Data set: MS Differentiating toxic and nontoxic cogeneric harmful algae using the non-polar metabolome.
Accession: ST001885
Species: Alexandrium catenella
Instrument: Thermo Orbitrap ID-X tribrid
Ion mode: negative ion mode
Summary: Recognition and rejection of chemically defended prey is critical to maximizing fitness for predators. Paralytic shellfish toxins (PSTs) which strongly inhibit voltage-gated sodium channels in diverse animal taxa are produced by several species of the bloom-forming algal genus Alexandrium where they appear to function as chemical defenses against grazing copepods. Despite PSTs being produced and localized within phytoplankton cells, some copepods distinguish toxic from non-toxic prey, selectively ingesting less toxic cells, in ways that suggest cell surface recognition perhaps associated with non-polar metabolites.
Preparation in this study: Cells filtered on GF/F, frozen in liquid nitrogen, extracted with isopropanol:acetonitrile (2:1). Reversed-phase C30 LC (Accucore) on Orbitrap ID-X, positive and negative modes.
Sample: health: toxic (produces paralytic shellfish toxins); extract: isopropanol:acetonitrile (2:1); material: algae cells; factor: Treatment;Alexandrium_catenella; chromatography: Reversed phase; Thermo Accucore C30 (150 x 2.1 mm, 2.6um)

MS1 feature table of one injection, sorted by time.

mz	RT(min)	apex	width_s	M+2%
1047.752	6.74	2.1e5	3	-
1048.533	6.75	2.4e5	3	-
1029.537	6.75	1.2e5	4	-
1103.744	6.75	1.1e5	4	-
1092.696	6.75	9.3e4	4	-
209.004	6.75	8.3e4	5	-
901.549	6.76	3.3e5	3	23
720.371	6.76	3.3e5	3	-
1003.713	6.76	3.3e5	3	21
903.636	6.76	2.6e5	3	16
856.689	6.76	1.3e5	3	-
433.012	6.76	1.0e5	6	-
997.735	6.76	8.4e4	4	-
1143.735	6.77	1.1e5	3	-
1101.762	6.78	4.8e5	3	30
861.683	6.78	3.0e5	3	-
1089.482	6.78	1.3e5	4	-
959.641	6.79	2.6e5	2	-
939.715	6.79	1.4e5	6	-
1001.710	6.79	1.2e5	12	-
1234.909	6.79	8.7e4	3	-
1045.805	6.80	1.5e5	4	-
975.715	6.80	1.3e5	3	-
959.739	6.81	1.3e5	2	-
958.737	6.81	9.7e4	4	-
431.015	6.81	7.9e4	8	-
965.730	6.82	1.9e5	6	47
747.723	6.82	1.0e5	2	-
925.571	6.82	9.8e4	4	-
1409.894	6.82	8.6e4	4	-
231.932	6.83	2.6e5	6	-
1026.754	6.83	1.6e5	3	-
997.736	6.83	1.1e5	4	-
1219.766	6.83	1.1e5	4	-
1161.739	6.83	8.4e4	3	-
1403.918	6.83	7.9e4	3	-
717.713	6.84	3.2e5	3	-
947.720	6.84	2.7e5	3	-
1020.608	6.84	2.1e5	3	-
921.704	6.84	1.6e5	3	-
1013.731	6.84	1.6e5	4	-
1093.718	6.84	1.5e5	3	-
1234.857	6.84	1.4e5	5	-
1625.101	6.84	1.1e5	3	68
467.448	6.84	1.1e5	4	-
1057.804	6.84	1.1e5	3	-
641.536	6.84	1.1e5	3	-
991.746	6.84	1.0e5	3	-
1157.752	6.84	9.2e4	2	-
977.709	6.84	8.3e4	8	-
1071.821	6.84	8.1e4	6	-
293.176	6.85	4.1e5	15	-
1119.734	6.85	2.0e5	3	-
1235.849	6.85	1.8e5	4	46
711.559	6.85	1.7e5	3	-
805.657	6.85	1.3e5	2	-
1372.910	6.85	1.3e5	4	-
509.495	6.85	1.3e5	4	-
173.435	6.85	1.2e5	11	-
481.463	6.85	1.2e5	4	-
523.511	6.85	9.6e4	8	-
955.728	6.85	9.2e4	3	-
431.016	6.85	8.5e4	4	-
531.011	6.85	8.0e4	6	-
607.578	6.86	3.5e5	3	-
1220.893	6.86	3.1e5	3	36
1011.571	6.86	2.1e5	4	-
1171.733	6.86	1.8e5	3	-
173.436	6.86	1.2e5	4	-
882.704	6.86	9.2e4	3	-
417.000	6.86	8.7e4	6	-
1057.712	6.86	8.2e4	4	-
647.051	6.86	8.1e4	18	-
917.652	6.87	3.5e5	3	-
1191.783	6.87	1.3e5	6	-
1197.826	6.87	8.9e4	2	-
1054.744	6.88	2.7e5	7	-
1129.760	6.88	1.9e5	3	34
925.699	6.88	7.9e4	3	-
1222.857	6.89	2.0e5	4	47
931.667	6.89	1.5e5	4	-
1153.793	6.89	1.5e5	3	-
1090.485	6.90	1.0e5	4	-
1077.762	6.91	4.4e5	4	-
1003.713	6.91	3.4e5	4	-
1029.731	6.91	2.2e5	7	-
1006.758	6.91	1.6e5	8	-
1091.481	6.91	1.3e5	10	-
1106.789	6.91	1.2e5	3	-
1415.996	6.91	9.4e4	4	-
1103.778	6.92	1.1e5	3	-
551.037	6.92	7.8e4	9	-
1278.845	6.92	1.5e5	3	-
1089.482	6.92	1.2e5	4	-
915.730	6.92	9.3e4	3	-
1691.425	6.93	2.9e5	3	-
728.641	6.93	2.7e5	3	-
853.693	6.93	1.7e5	6	-
1059.820	6.93	1.2e5	3	-
1051.804	6.93	1.2e5	3	-
159.975	6.93	1.2e5	3	-
869.559	6.93	1.2e5	3	-
1031.745	6.93	1.0e5	3	95
1205.825	6.93	9.4e4	2	-
1304.860	6.94	2.8e5	3	44
1435.854	6.94	1.5e5	3	49
919.640	6.94	1.4e5	3	-
1226.844	6.94	1.0e5	2	-
927.694	6.95	1.6e5	5	-
405.071	6.95	1.2e5	13	-
1190.866	6.95	1.0e5	2	-
300.098	6.95	8.1e4	18	-
300.102	6.95	7.8e4	14	-
953.709	6.96	4.2e5	6	21
479.091	6.96	1.1e5	9	-
257.052	6.96	1.0e5	11	-
495.479	6.97	1.1e5	8	-
884.720	6.98	2.3e5	4	-
1314.992	6.98	9.8e4	4	-
248.961	6.99	3.2e5	8	-
593.082	6.99	1.3e5	8	-
1003.746	6.99	1.2e5	3	-
1431.949	6.99	1.0e5	3	-
180.973	6.99	9.9e4	8	-
351.008	6.99	7.9e4	17	-
767.598	7.00	1.6e5	3	-
1073.836	7.00	1.5e5	4	-
200.998	7.00	8.0e4	12	-
1766.443	7.01	4.3e5	3	-
1765.444	7.01	2.3e5	4	-
1029.762	7.01	1.1e5	4	-
889.714	7.01	7.9e4	3	-
1537.901	7.02	2.3e5	3	48
967.746	7.02	1.7e5	3	-
1054.785	7.02	1.2e5	3	-
944.736	7.02	8.8e4	3	-
993.762	7.03	3.3e5	3	23
919.667	7.03	2.9e5	3	-
1121.750	7.03	1.6e5	3	-
665.620	7.03	1.1e5	3	-
1244.951	7.04	1.2e5	4	33
981.741	7.04	9.2e4	6	-
945.683	7.04	2.6e5	4	26
748.403	7.04	2.0e5	3	-
1185.784	7.04	1.9e5	4	32
1696.152	7.04	1.2e5	4	-
1379.896	7.05	2.9e5	4	53
1013.689	7.05	8.4e4	3	-
1147.766	7.06	5.0e5	5	30
975.751	7.06	1.7e5	5	-
1437.869	7.06	1.1e5	4	-
1839.461	7.07	2.1e5	3	-
759.760	7.07	1.4e5	4	-
1273.812	7.07	1.1e5	4	-
949.736	7.07	8.1e4	3	-
1231.841	7.08	3.6e5	3	35
1215.889	7.08	1.4e5	3	-
953.730	7.08	1.3e5	3	-
1173.782	7.08	1.1e5	4	-
954.754	7.08	7.9e4	2	-
1596.119	7.09	4.3e5	3	60
831.636	7.09	1.8e5	3	-
537.527	7.09	7.9e4	15	-
979.746	7.10	2.6e5	4	-
958.751	7.10	2.3e5	4	-
1290.935	7.10	1.2e5	4	-
609.594	7.12	3.2e5	3	-
781.562	7.12	1.2e5	2	-
1259.851	7.12	8.6e4	7	44
933.756	7.12	7.9e4	2	-
1060.804	7.13	1.2e5	3	-
262.995	7.13	8.8e4	4	-
521.138	7.13	8.7e4	6	-
1037.780	7.15	3.6e5	6	-
1913.481	7.15	1.6e5	3	-
1343.024	7.15	9.6e4	5	51
1060.768	7.15	9.1e4	3	-
180.973	7.17	2.1e5	17	-
437.043	7.17	1.2e5	7	-
913.657	7.17	2.5e5	4	28
479.091	7.17	1.2e5	14	-
257.052	7.18	1.7e5	9	-
956.728	7.18	9.4e4	3	-
1039.786	7.18	8.9e4	4	-
1007.756	7.20	1.7e5	7	-
1381.911	7.20	1.6e5	3	43
351.008	7.20	9.0e4	11	-
1988.500	7.21	2.4e5	3	-
955.725	7.21	1.6e5	7	-
259.002	7.21	1.1e5	20	-
593.082	7.21	1.1e5	14	-
1041.720	7.22	1.6e5	4	-
1987.498	7.22	1.1e5	3	-
922.402	7.23	3.8e5	3	-
158.975	7.23	2.9e5	4	-
1008.760	7.23	1.2e5	7	-
1465.900	7.24	3.0e5	4	53
1431.928	7.24	1.1e5	3	-
958.751	7.24	1.0e5	3	-
1386.946	7.28	1.1e5	3	-
